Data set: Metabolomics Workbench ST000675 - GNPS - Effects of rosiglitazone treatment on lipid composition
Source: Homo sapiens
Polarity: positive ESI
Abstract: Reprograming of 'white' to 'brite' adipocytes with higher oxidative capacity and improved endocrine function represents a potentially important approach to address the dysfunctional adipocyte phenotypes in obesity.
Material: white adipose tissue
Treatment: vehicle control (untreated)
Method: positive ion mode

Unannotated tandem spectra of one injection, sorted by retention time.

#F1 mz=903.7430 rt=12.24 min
601.517:71 602.522:127 603.534:576 604.538:999 605.546:76 606.552:103 886.789:99

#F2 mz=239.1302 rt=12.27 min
77.040:288 84.085:321 105.036:853 116.146:165 128.037:198 155.044:436 163.072:754 163.089:279 193.121:243 197.090:999

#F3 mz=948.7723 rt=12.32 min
88.114:999 89.116:169 313.253:122 599.504:191 601.515:789 603.534:628 649.517:775 651.531:678 880.751:131 931.775:815

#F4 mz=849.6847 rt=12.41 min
549.487:445 550.490:736 551.501:151 552.506:230 575.502:531 576.507:999 577.519:227 578.522:423 604.537:170 849.693:128

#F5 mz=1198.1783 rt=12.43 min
896.877:324 898.894:343 1181.150:999 1198.179:99

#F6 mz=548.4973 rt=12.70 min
88.116:65 102.129:43 107.049:127 149.060:262 167.069:97 378.186:54 419.349:610 475.415:569 531.413:71 548.490:999

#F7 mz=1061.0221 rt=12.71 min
549.488:27 577.517:176 605.547:20 759.723:21 761.735:218 787.753:257 789.771:16 815.789:16 1061.018:999

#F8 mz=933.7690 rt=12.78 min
102.128:166 603.536:247 604.539:432 605.547:293 606.550:337 631.564:187 632.567:433 633.576:667 634.583:999 851.709:368

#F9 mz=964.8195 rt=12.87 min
879.742:999 881.753:88 882.755:857 904.726:69 906.756:164 964.822:893

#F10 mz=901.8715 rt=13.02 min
600.506:41 601.518:536 602.522:999 603.534:283 604.537:538 884.777:206

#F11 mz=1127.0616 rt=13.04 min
575.504:10 601.517:164 603.530:14 629.552:16 799.752:10 827.782:197 829.802:171 853.801:15 1110.041:21 1127.065:999

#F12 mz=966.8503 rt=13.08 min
88.112:100 881.749:999 884.773:148 906.704:56 906.762:84 908.774:201 922.753:64

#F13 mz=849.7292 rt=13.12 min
549.487:430 550.491:733 551.502:156 552.506:241 575.503:491 576.507:999 577.517:224 578.522:414 603.535:74 604.536:179

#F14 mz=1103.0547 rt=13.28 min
577.521:97 605.548:73 689.631:28 717.676:33 773.723:18 801.767:91 803.782:206 829.803:182 902.815:17 1103.067:999

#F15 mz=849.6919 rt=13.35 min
549.486:438 550.490:735 551.502:157 552.506:253 575.502:521 576.506:999 577.519:217 578.520:405 604.537:178 849.690:119

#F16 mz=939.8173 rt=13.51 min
59.064:25 854.716:36 854.743:23 857.750:31 879.752:32 881.750:118 881.782:33 903.705:9 922.787:6 939.812:999

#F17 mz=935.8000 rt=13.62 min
577.527:8 605.550:11 606.559:9 634.576:14 635.598:9 653.545:9 662.611:9 853.725:117 877.727:51 935.802:999

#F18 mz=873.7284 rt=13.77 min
573.487:179 574.491:312 575.503:557 576.507:999 578.521:100 599.504:289 600.506:634 601.519:130 602.523:255 856.746:403

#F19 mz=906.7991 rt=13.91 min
577.516:143 579.528:108 603.533:110 604.536:358 605.546:999 606.551:632 607.558:842 624.503:107 632.567:74 633.579:257

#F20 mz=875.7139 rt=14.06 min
575.502:590 576.506:999 577.518:433 578.522:720 601.518:466 602.522:927 603.533:74 604.537:138 858.761:173 875.707:72

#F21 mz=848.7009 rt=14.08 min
549.487:726 551.502:273 575.503:999 577.518:398 603.534:166 831.743:41

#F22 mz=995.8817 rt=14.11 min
853.705:118 879.727:209 910.780:999 935.695:62 935.715:315 935.782:49 936.712:86 936.728:49 951.777:62 957.734:50

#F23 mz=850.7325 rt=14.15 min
549.487:54 550.491:48 551.502:513 576.506:65 577.518:999 579.529:41

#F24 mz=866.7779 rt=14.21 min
88.113:67 551.499:53 565.516:214 566.521:130 567.529:104 577.513:45 578.523:111 579.533:999 592.538:124 593.547:338

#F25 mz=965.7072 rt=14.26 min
643.530:83 880.742:999 883.765:582 905.724:189 905.760:66 907.773:580 921.741:247

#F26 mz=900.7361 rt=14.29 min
599.503:41 601.519:999 603.534:531 883.774:150

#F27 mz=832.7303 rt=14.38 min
533.446:46 535.468:174 547.458:51 549.497:42 561.488:112 573.483:139 575.500:426 587.503:48 601.517:33 832.739:999

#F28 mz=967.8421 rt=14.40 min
882.758:999 885.774:56 907.760:148 909.784:166 923.758:82 967.842:931

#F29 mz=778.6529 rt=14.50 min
116.143:170 221.048:185 237.037:45 461.300:68 473.330:277 479.370:81 725.604:79 743.621:999 761.637:198 778.659:890

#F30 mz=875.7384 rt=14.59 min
575.503:583 576.507:999 577.518:424 578.522:745 601.518:468 602.522:943 603.534:74 604.538:138 858.762:167

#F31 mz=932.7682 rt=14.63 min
577.519:31 603.531:155 604.539:67 605.546:148 631.564:143 632.568:115 633.577:417 635.587:28 659.596:32 932.777:999

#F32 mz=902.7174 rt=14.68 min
601.518:116 602.521:73 603.534:999 605.546:127 885.788:59

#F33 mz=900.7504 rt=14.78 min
601.518:999 603.534:513 883.769:161

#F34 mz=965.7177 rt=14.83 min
617.510:23 643.528:26 880.744:413 883.766:239 905.755:88 907.772:211 921.750:93 965.727:999

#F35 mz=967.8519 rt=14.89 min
882.758:999 885.777:56 907.761:120 909.783:191 967.844:710

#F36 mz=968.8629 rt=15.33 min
88.113:81 825.703:15 883.767:349 908.770:54 910.792:62 968.862:999

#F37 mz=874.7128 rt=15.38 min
575.502:999 577.518:764 601.518:898 603.532:149 857.758:128

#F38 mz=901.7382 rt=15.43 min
600.507:41 601.518:532 602.521:999 603.533:267 604.537:507 884.778:179

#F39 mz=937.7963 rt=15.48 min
615.506:10 852.709:59 855.738:198 877.658:12 877.722:33 879.740:246 893.709:24 937.809:999

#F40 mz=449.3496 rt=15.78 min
59.063:999 329.018:187 387.080:152

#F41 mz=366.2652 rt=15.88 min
88.113:584 201.046:122 279.093:999 366.260:152

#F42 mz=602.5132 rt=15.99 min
88.113:242 525.221:29 537.250:33 584.332:20 602.521:999

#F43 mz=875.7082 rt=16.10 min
575.503:559 576.506:999 577.516:458 578.521:734 601.517:481 602.522:919 603.533:78 604.536:135 858.763:183 875.708:202

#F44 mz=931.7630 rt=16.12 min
602.526:42 603.529:73 604.536:124 630.554:33 631.562:148 632.569:213 633.581:24 634.580:32 914.819:30 931.775:999

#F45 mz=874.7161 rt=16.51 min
575.503:999 577.518:759 601.518:884 603.533:138 857.757:135

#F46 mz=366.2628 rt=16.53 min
88.113:471 201.045:104 279.093:999 366.267:74

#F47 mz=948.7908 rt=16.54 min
88.113:96 601.513:110 603.542:35 649.521:58 649.546:23 651.552:31 879.761:24 931.741:30 931.790:23 948.797:999

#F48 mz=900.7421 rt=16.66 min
601.519:999 603.534:524 883.773:149

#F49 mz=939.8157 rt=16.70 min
59.063:24 617.526:15 854.728:114 857.758:77 879.743:113 881.755:212 895.733:13 939.815:999

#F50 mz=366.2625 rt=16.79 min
88.113:477 201.045:112 279.093:999 366.264:145

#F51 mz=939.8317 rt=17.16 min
59.064:116 617.509:43 854.727:583 857.752:338 879.740:397 881.751:999 895.730:168

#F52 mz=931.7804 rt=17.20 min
601.524:11 602.520:24 603.532:65 604.538:96 630.552:21 631.564:99 632.569:198 634.585:31 914.821:23 931.773:999

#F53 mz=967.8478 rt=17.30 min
882.758:999 885.792:65 907.747:56 907.782:85 909.777:213 923.773:70 967.846:691

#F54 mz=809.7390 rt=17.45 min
510.459:58 535.474:52 536.477:126 538.488:52 550.489:87 563.500:66 564.514:74 758.601:48 774.600:38 809.733:999

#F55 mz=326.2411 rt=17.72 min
88.113:999 181.019:233 223.977:482 265.984:464 266.141:363 266.986:364 273.180:245 308.182:174 309.213:218 309.232:588

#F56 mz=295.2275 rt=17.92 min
98.975:258 152.070:480 162.097:495 164.917:999 165.089:333 166.086:362 199.037:915 235.130:398 277.000:216 277.212:648

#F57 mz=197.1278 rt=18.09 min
113.955:38 155.080:89 197.130:999

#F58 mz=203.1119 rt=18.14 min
82.999:999 83.997:52 101.010:763 143.019:202 143.054:975 161.057:71 203.109:681

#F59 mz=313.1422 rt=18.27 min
91.055:878 149.022:999 205.085:388 253.030:70 313.141:615

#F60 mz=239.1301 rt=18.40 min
98.977:283 105.034:576 127.049:433 152.072:175 152.918:246 154.083:185 155.040:177 163.074:999 180.969:153 194.921:248

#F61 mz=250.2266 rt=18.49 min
123.085:54 124.087:387 166.134:512 208.137:25 208.179:573 232.148:35 250.229:999

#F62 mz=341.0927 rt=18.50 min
98.979:29 152.060:36 158.902:81 165.071:111 167.082:125 229.043:73 280.956:48 281.000:32 322.992:69 341.090:999

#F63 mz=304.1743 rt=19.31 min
98.977:46 104.991:59 113.060:999 231.075:53 262.984:383 287.145:176 304.175:392
